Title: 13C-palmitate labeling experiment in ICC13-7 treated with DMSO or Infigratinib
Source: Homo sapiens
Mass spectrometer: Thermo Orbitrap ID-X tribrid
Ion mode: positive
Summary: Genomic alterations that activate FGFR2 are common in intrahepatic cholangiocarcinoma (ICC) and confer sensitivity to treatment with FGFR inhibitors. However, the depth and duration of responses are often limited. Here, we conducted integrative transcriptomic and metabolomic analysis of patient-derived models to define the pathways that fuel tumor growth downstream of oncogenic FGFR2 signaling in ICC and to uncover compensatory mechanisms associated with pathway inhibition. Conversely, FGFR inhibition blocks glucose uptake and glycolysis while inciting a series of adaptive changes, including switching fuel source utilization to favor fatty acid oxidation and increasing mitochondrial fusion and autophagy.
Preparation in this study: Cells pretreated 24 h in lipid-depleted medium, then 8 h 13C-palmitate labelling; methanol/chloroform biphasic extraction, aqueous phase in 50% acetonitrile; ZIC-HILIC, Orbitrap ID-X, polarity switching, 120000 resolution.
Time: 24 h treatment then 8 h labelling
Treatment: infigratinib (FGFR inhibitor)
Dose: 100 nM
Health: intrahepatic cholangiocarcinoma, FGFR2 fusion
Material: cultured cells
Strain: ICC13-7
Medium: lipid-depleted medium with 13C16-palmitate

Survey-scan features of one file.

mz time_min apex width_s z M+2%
433.193 10.40 8.2e3 37 - -
423.165 10.40 6.9e3 41 - -
427.116 10.40 6.2e3 55 - -
401.162 10.40 5.5e3 32 - -
414.142 10.40 5.5e3 51 - -
439.219 10.40 4.5e3 50 - -
416.213 10.40 3.8e3 41 - -
436.103 10.40 3.2e3 27 - -
412.150 10.40 2.8e3 46 - -
409.185 10.48 3.2e4 41 2 -
403.185 10.48 2.3e4 37 2 -
416.373 10.48 1.8e4 41 - -
411.111 10.48 1.6e4 32 - -
404.105 10.48 1.3e4 37 - -
403.230 10.48 1.3e4 18 - -
437.127 10.48 1.2e4 27 - -
424.121 10.48 1.1e4 18 - -
414.196 10.48 7.2e3 51 - -
406.191 10.48 7.1e3 14 - -
435.202 10.48 6.7e3 41 - -
433.214 10.48 3.5e3 32 - -
434.240 10.48 2.7e3 41 - -
385.169 10.48 6.1e2 37 - -
412.115 10.56 7.3e4 23 1 27
439.201 10.56 1.4e4 32 2 -
401.184 10.56 1.3e4 14 - -
431.384 10.56 1.2e4 41 - -
415.125 10.56 1.1e4 14 1 -
436.146 10.56 7.2e3 37 - -
404.113 10.56 6.2e3 14 - -
361.169 10.56 5.7e3 46 1 1
415.230 10.56 4.8e3 23 - -
402.133 10.56 4.1e3 32 - -
435.181 10.56 3.9e3 28 - -
423.275 10.56 3.6e3 32 - -
277.137 10.56 1.8e3 23 - -
433.201 10.63 1.5e6 50 - -
421.201 10.63 9.6e5 18 - -
422.199 10.63 3.6e4 18 - -
418.155 10.63 3.3e4 23 - -
418.210 10.63 2.0e4 32 1 -
432.170 10.63 1.9e4 14 - -
406.182 10.63 1.3e4 37 - -
417.158 10.63 8.2e3 27 - -
434.097 10.63 6.8e3 23 - -
373.169 10.63 3.5e3 41 1 -
289.137 10.63 3.3e3 32 1 -
349.169 10.63 2.1e3 37 1 -
217.104 10.63 5.9e2 32 - -
406.128 10.71 8.7e5 62 1 5
408.135 10.71 2.7e5 62 1 18
428.110 10.71 7.1e4 27 - -
430.117 10.71 2.7e4 18 1 21
431.107 10.71 9.1e3 37 - -
422.123 10.71 6.3e3 32 - -
407.204 10.71 3.5e3 23 - -
301.137 10.71 1.5e3 41 1 -
435.208 10.78 2.6e4 23 1 -
400.211 10.78 8.2e3 37 - -
407.125 10.78 6.1e3 18 - -
419.132 10.78 2.7e3 23 - -
427.192 10.86 1.0e4 18 - -
400.115 10.94 2.6e5 19 1 7
402.122 10.94 1.1e5 19 1 -
434.053 10.94 5.4e4 19 1 42
422.097 10.94 5.2e4 14 - -
436.059 10.94 2.0e4 19 - -
423.093 10.94 1.1e4 19 - -
438.055 10.94 7.1e3 19 - -
418.196 10.94 5.7e3 28 - -
401.101 10.94 4.6e3 60 - -
432.081 10.94 4.3e3 33 - -
425.200 10.94 3.8e3 19 - -
427.161 11.01 9.1e5 19 1 3
410.099 11.01 1.5e5 24 1 5
423.110 11.01 7.2e4 23 - -
414.131 11.01 5.0e4 19 1 -
435.146 11.01 4.9e4 38 - -
412.106 11.01 4.5e4 24 1 17
418.155 11.01 4.4e4 19 1 -
428.160 11.01 3.0e4 28 - -
408.168 11.01 2.7e4 24 - -
422.114 11.01 1.7e4 23 - -
416.137 11.01 1.5e4 14 - -
432.170 11.01 1.4e4 19 - -
420.180 11.01 1.4e4 19 - -
434.150 11.01 1.3e4 29 - -
417.158 11.01 1.1e4 19 - -
426.073 11.01 6.6e3 14 - -
411.130 11.01 5.7e3 19 - -
430.105 11.01 4.1e3 38 - -
431.250 11.01 2.7e3 19 - -
426.100 11.01 2.7e3 23 - -
401.167 11.01 2.3e3 63 - -
409.150 11.09 2.6e5 34 1 -
405.134 11.09 4.7e4 44 1 -
439.101 11.09 3.0e4 24 - -
419.150 11.09 1.6e4 49 - -
436.221 11.09 1.5e4 54 - -
410.130 11.09 9.9e3 62 1 25
